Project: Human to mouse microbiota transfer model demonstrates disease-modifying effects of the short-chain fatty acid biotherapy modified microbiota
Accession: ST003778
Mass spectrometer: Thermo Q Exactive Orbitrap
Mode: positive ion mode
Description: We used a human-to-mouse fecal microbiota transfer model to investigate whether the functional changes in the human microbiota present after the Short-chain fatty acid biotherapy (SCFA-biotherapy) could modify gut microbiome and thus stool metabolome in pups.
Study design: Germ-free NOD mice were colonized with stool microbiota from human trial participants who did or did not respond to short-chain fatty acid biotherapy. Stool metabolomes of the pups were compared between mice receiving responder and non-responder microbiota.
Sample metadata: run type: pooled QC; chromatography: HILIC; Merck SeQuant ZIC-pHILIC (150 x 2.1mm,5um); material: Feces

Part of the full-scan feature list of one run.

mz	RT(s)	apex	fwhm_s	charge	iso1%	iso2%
340.3394	1670	7.4e5	7	-	-	-
88.0758	1670	2.2e5	20	-	-	-
198.0049	1671	1.1e6	18	-	-	-
340.1732	1671	4.1e5	8	-	-	-
150.0917	1671	3.6e5	16	-	-	-
340.3278	1673	7.3e5	6	2	49	-
310.2434	1673	2.4e5	6	-	-	-
296.9185	1673	2.2e5	13	-	-	-
198.1131	1673	1.7e5	6	-	-	-
218.1545	1674	6.0e5	18	-	-	-
280.1628	1674	3.0e5	7	-	-	-
250.0515	1675	4.9e5	43	-	-	-
235.9132	1675	2.4e5	12	-	-	-
274.9106	1675	2.1e5	5	-	-	-
212.1292	1675	1.9e5	7	-	-	-
240.1432	1675	1.8e5	7	-	-	-
212.0335	1675	1.8e5	6	-	-	-
179.1073	1675	1.8e5	11	-	-	-
182.1547	1676	2.7e5	7	-	-	-
211.1084	1676	2.5e5	13	-	-	-
164.1075	1676	2.3e5	11	-	-	-
188.1288	1676	2.0e5	9	-	-	-
144.1023	1677	2.1e5	13	-	-	-
453.4651	1678	4.9e5	7	-	-	-
122.0603	1678	4.8e5	26	-	-	-
139.0182	1678	4.7e5	47	-	-	-
146.0815	1678	2.6e5	20	-	-	-
158.1182	1678	2.0e5	7	-	-	-
173.1291	1678	1.8e5	11	-	-	-
144.0659	1678	1.8e5	14	-	-	-
242.1290	1678	1.6e5	7	-	-	-
340.8404	1679	4.5e5	7	-	-	-
183.0805	1679	2.7e5	11	-	-	-
340.8167	1679	2.6e5	7	-	-	-
340.1037	1679	2.6e5	9	-	-	-
162.9296	1679	2.5e5	14	-	-	-
160.0973	1679	2.2e5	16	-	-	-
286.2010	1680	2.1e5	6	-	-	-
151.0970	1680	1.7e5	5	-	-	-
332.2583	1681	2.9e5	8	-	-	-
126.0553	1682	2.4e5	20	-	-	-
340.7175	1683	5.8e5	6	-	-	-
179.0643	1683	2.9e5	12	-	-	-
173.1655	1683	2.8e5	9	-	-	-
152.0710	1683	2.6e5	18	-	-	-
136.0622	1683	2.6e5	17	-	-	-
139.0505	1683	2.3e5	29	-	-	-
132.1023	1683	2.0e5	10	-	-	-
165.0663	1684	3.7e5	30	-	-	-
253.1798	1684	2.9e5	23	-	-	-
202.9220	1684	2.3e5	15	-	-	-
249.1584	1684	2.0e5	7	-	-	-
464.3349	1686	3.1e5	6	-	-	-
274.9113	1686	2.5e5	8	-	-	-
404.7327	1686	2.2e5	7	-	-	-
251.1647	1686	2.1e5	11	-	-	-
130.9668	1687	7.3e5	6	-	-	-
190.1080	1687	3.4e5	18	-	-	-
132.9649	1687	3.0e5	16	-	-	-
257.1502	1687	2.5e5	30	-	-	-
201.2050	1687	2.0e5	7	-	-	-
362.7415	1687	1.8e5	9	-	-	-
302.5652	1688	5.1e5	5	-	-	-
145.9859	1688	3.6e5	17	-	-	-
310.2425	1689	2.9e5	6	-	-	-
182.1546	1690	2.9e5	7	-	-	-
343.3070	1690	1.0e6	39	-	-	-
788.6165	1690	4.9e5	10	-	-	-
158.1179	1690	2.7e5	6	-	-	-
453.4668	1691	4.0e5	6	-	-	-
142.0867	1691	3.2e5	38	-	-	-
198.1493	1691	3.0e5	10	-	-	-
453.2594	1693	4.5e5	28	-	-	-
227.1314	1693	3.3e5	9	-	-	-
185.1292	1693	2.1e5	16	-	-	-
111.0443	1693	2.1e5	18	-	-	-
168.9465	1694	5.4e5	57	-	-	-
680.4537	1694	4.1e5	18	-	-	-
250.1191	1694	3.5e5	40	-	-	-
124.0396	1694	2.6e5	30	-	-	-
107.9671	1694	2.3e5	7	-	-	-
160.0974	1695	3.2e5	8	-	-	-
112.0871	1696	9.7e5	37	-	-	-
299.2591	1696	4.1e5	30	-	-	-
566.4280	1696	4.0e5	11	-	-	-
100.1091	1696	3.6e5	51	-	-	-
302.8993	1696	3.3e5	10	-	-	-
464.3351	1697	5.3e5	18	-	-	-
97.9915	1697	5.0e5	27	-	-	-
340.4217	1697	4.8e5	6	-	-	-
95.0605	1697	4.6e5	13	-	-	-
170.1180	1698	3.6e5	24	-	-	-
197.1294	1698	2.1e5	6	-	-	-
241.1550	1699	2.7e5	6	-	-	-
349.2654	1700	4.6e5	5	-	-	-
515.3504	1700	3.0e5	25	-	-	-
227.1375	1701	5.3e5	7	-	-	-
271.2269	1701	4.9e5	37	-	-	-
302.5660	1701	3.6e5	11	-	-	-
322.2512	1701	3.1e5	7	-	-	-
340.3157	1702	1.1e6	18	-	-	-
213.1784	1702	6.1e5	37	-	-	-
103.9557	1702	4.6e5	38	-	-	-
100.0759	1702	5.5e5	46	-	-	-
452.3587	1702	5.3e5	43	-	-	-
316.2861	1702	5.0e5	17	-	-	-
89.0711	1702	3.7e5	34	-	-	-
151.0971	1702	2.5e5	7	-	-	-
566.4279	1703	3.7e5	7	-	-	-
234.9181	1704	5.2e5	50	-	-	-
332.2585	1704	5.2e5	29	-	-	-
227.1525	1704	4.9e5	18	-	-	-
141.1143	1704	4.2e5	24	-	-	-
344.3097	1704	3.2e5	8	-	-	-
404.7324	1704	3.1e5	23	-	-	-
462.3553	1705	7.4e5	13	-	-	-
233.9155	1706	8.2e5	14	-	-	-
498.3211	1706	5.6e5	21	-	-	-
404.2349	1706	3.3e5	15	-	-	-
349.2657	1706	3.2e5	13	-	-	-
182.1543	1706	3.0e5	21	-	-	-
250.0516	1707	3.9e5	25	-	-	-
145.9859	1707	3.3e5	33	-	-	-
461.8576	1707	3.0e5	18	-	-	-
142.0868	1707	2.7e5	7	-	-	-
182.0098	1708	4.7e5	19	-	-	-
340.0929	1709	4.9e5	11	-	-	-
146.1655	1709	3.9e5	26	-	-	-
177.1280	1709	3.2e5	19	-	-	-
156.1136	1709	2.5e5	40	-	-	-
241.1553	1710	2.5e5	7	-	-	-
111.0555	1710	2.3e5	5	-	-	-
340.2043	1711	1.2e6	31	-	-	-
340.8052	1711	8.6e5	12	-	-	-
235.9135	1712	8.0e5	5	-	-	-
340.3393	1712	7.8e5	18	-	-	-
384.2226	1712	3.5e5	19	-	-	-
435.3342	1712	3.2e5	9	-	-	-
240.1321	1712	2.8e5	15	-	-	-
340.1917	1713	1.0e6	11	2	43	-
453.4668	1713	4.2e5	7	-	-	-
340.1693	1713	4.1e5	6	-	-	-
165.0488	1713	3.5e5	12	-	-	-
680.4537	1713	3.2e5	14	-	-	-
340.4356	1713	2.9e5	7	-	-	-
453.2392	1714	5.3e5	10	-	-	-
136.0219	1714	2.4e5	6	-	-	-
166.0893	1714	2.3e5	13	-	-	-
236.0743	1714	2.0e5	6	-	-	-
326.2814	1714	3.5e5	18	-	-	-
360.1818	1714	3.3e5	20	-	-	-
156.1024	1714	2.8e5	13	-	-	-
249.2065	1714	2.7e5	19	-	-	-
199.1700	1714	2.3e5	8	-	-	-
116.1073	1714	2.1e5	9	-	-	-
343.1546	1715	3.8e5	20	-	-	-
88.0758	1715	2.1e5	199	-	-	-
234.1859	1716	3.0e5	21	-	-	-
275.1762	1716	1.8e5	5	-	-	-
340.2944	1717	7.6e5	10	-	-	-
790.5598	1717	2.8e5	20	-	-	-
256.1548	1718	2.5e5	14	-	-	-
193.1342	1718	2.3e5	15	-	-	-
243.2070	1718	2.1e5	18	-	-	-
253.1923	1718	1.6e5	17	-	-	-
165.0664	1720	2.3e5	18	-	-	-
294.2072	1720	2.0e5	14	-	-	-
116.1073	1720	1.4e5	14	-	-	-
214.1002	1721	2.0e5	11	-	-	-
144.9768	1721	1.9e5	6	-	-	-
247.1800	1721	1.8e5	18	-	-	-
453.2581	1722	4.1e5	8	-	-	-
227.1525	1722	3.0e5	15	-	-	-
498.3430	1722	2.8e5	11	-	-	-
227.2183	1722	2.3e5	10	-	-	-
212.1650	1722	1.9e5	12	-	-	-
370.2341	1722	1.8e5	11	-	-	-
169.8766	1722	1.6e5	6	-	-	-
236.0741	1722	1.4e5	17	-	-	-
155.1071	1723	3.0e5	6	-	-	-
316.1896	1724	3.7e5	12	-	-	-
393.3122	1724	2.6e5	7	-	-	-
110.0715	1724	1.7e5	13	-	-	-
98.0714	1724	1.4e5	11	-	-	-
208.1704	1725	1.8e5	13	-	-	-
109.1014	1725	1.7e5	9	-	-	-
343.2955	1726	3.0e5	6	-	-	-
316.2861	1726	2.3e5	19	-	-	-
103.0868	1727	6.9e5	6	-	-	-
85.0762	1727	3.6e5	13	-	-	-
227.1389	1727	2.4e5	6	-	-	-
219.1752	1727	1.4e5	14	-	-	-
113.0712	1727	2.1e5	23	-	-	-
172.1168	1728	1.8e5	12	-	-	-
235.0811	1728	1.7e5	24	-	-	-
125.0713	1728	1.4e5	15	-	-	-
814.6881	1728	1.4e5	77	-	-	-
105.9539	1731	1.8e5	32	-	-	-
187.9999	1731	1.4e5	19	-	-	-
718.5392	1732	1.4e5	18	-	-	-
